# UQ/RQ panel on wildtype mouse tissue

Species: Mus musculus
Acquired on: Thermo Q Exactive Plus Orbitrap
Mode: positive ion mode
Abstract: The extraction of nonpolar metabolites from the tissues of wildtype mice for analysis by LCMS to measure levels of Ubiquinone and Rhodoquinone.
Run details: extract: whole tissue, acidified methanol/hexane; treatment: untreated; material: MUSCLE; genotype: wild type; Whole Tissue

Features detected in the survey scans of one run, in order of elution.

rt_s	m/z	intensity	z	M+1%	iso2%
564	815.636	2.3e4	-	-	-
564	880.629	2.3e4	-	-	-
564	833.586	2.2e4	-	-	-
564	705.510	2.2e4	-	-	-
564	691.493	2.2e4	-	-	-
564	964.725	2.1e4	-	-	-
564	627.596	2.1e4	-	-	-
564	831.627	2.0e4	-	-	-
564	609.358	2.0e4	-	-	-
564	659.512	2.0e4	-	-	-
564	929.687	4.5e4	-	-	-
564	839.652	4.0e4	-	-	-
564	916.691	3.5e4	-	-	-
564	793.555	2.2e4	-	-	-
564	825.577	2.1e4	-	-	-
564	977.701	2.1e4	-	-	-
564	827.607	3.2e4	1	65	-
564	903.647	3.0e4	-	-	-
564	955.735	2.9e4	1	70	-
564	639.346	2.3e4	-	-	-
564	851.573	2.1e4	-	-	-
564	731.406	2.1e4	-	-	-
564	800.586	2.2e4	-	-	-
565	679.478	2.6e4	-	-	-
565	861.619	3.0e4	-	-	-
565	672.538	2.0e4	-	-	-
565	774.576	2.0e4	-	-	-
565	774.447	3.2e4	-	-	-
565	829.622	2.4e4	-	-	-
565	830.631	2.3e4	-	-	-
565	948.702	2.1e4	-	-	-
565	707.480	2.0e4	-	-	-
565	839.668	3.4e4	-	-	-
565	681.492	2.5e4	-	-	-
566	747.526	3.8e4	-	-	-
566	902.691	2.6e4	-	-	-
566	961.712	2.6e4	-	-	-
566	880.609	2.6e4	-	-	-
566	648.470	2.5e4	-	-	-
566	815.645	2.4e4	-	-	-
566	959.717	2.2e4	-	-	-
566	702.414	2.0e4	-	-	-
566	659.515	2.0e4	-	-	-
566	957.697	2.0e4	-	-	-
566	924.744	5.4e4	-	-	-
566	845.611	2.9e4	-	-	-
566	965.717	2.6e4	-	-	-
566	810.557	2.2e4	-	-	-
566	774.569	2.5e4	-	-	-
566	645.453	2.4e4	-	-	-
566	797.547	2.3e4	-	-	-
566	674.498	2.1e4	-	-	-
566	701.410	3.6e4	-	-	-
566	727.457	2.2e4	-	-	-
566	753.499	2.1e4	-	-	-
567	635.438	2.2e4	-	-	-
567	659.532	2.2e4	-	-	-
567	672.534	2.0e4	-	-	-
567	800.580	2.3e4	-	-	-
567	748.535	2.2e4	-	-	-
567	631.642	4.6e4	-	-	-
567	950.669	2.6e4	-	-	-
567	829.629	2.5e4	1	79	-
567	699.391	2.4e4	-	-	-
567	961.726	2.3e4	-	-	-
567	820.605	2.3e4	1	74	-
567	777.573	2.1e4	-	-	-
567	967.707	3.2e4	-	-	-
567	901.695	2.8e4	-	-	-
567	969.737	2.2e4	-	-	-
567	853.607	2.0e4	-	-	-
567	814.642	3.2e4	-	-	-
567	793.557	2.2e4	-	-	-
567	640.586	2.0e4	-	-	-
567	769.611	2.0e4	-	-	-
568	902.694	2.2e4	-	-	-
568	836.567	2.0e4	-	-	-
568	967.678	3.0e4	-	-	-
568	853.726	2.1e4	-	-	-
568	880.629	2.1e4	-	-	-
568	900.669	2.4e4	-	-	-
569	793.560	2.4e4	-	-	-
569	727.468	2.2e4	-	-	-
569	786.600	2.2e4	-	-	-
569	903.634	3.1e4	-	-	-
569	648.475	2.4e4	-	-	-
569	723.505	2.4e4	1	51	-
569	737.547	2.0e4	-	-	-
569	721.492	2.4e4	-	-	-
569	902.680	2.3e4	-	-	-
569	971.735	2.2e4	-	-	-
569	701.400	4.7e4	-	-	-
569	872.753	3.6e4	-	-	-
569	874.797	2.2e4	-	-	-
569	679.472	3.3e4	-	-	-
569	814.655	2.8e4	-	-	-
569	731.407	2.4e4	-	-	-
569	793.577	2.1e4	-	-	-
570	855.641	5.7e4	1	68	-
570	665.461	5.7e4	-	-	-
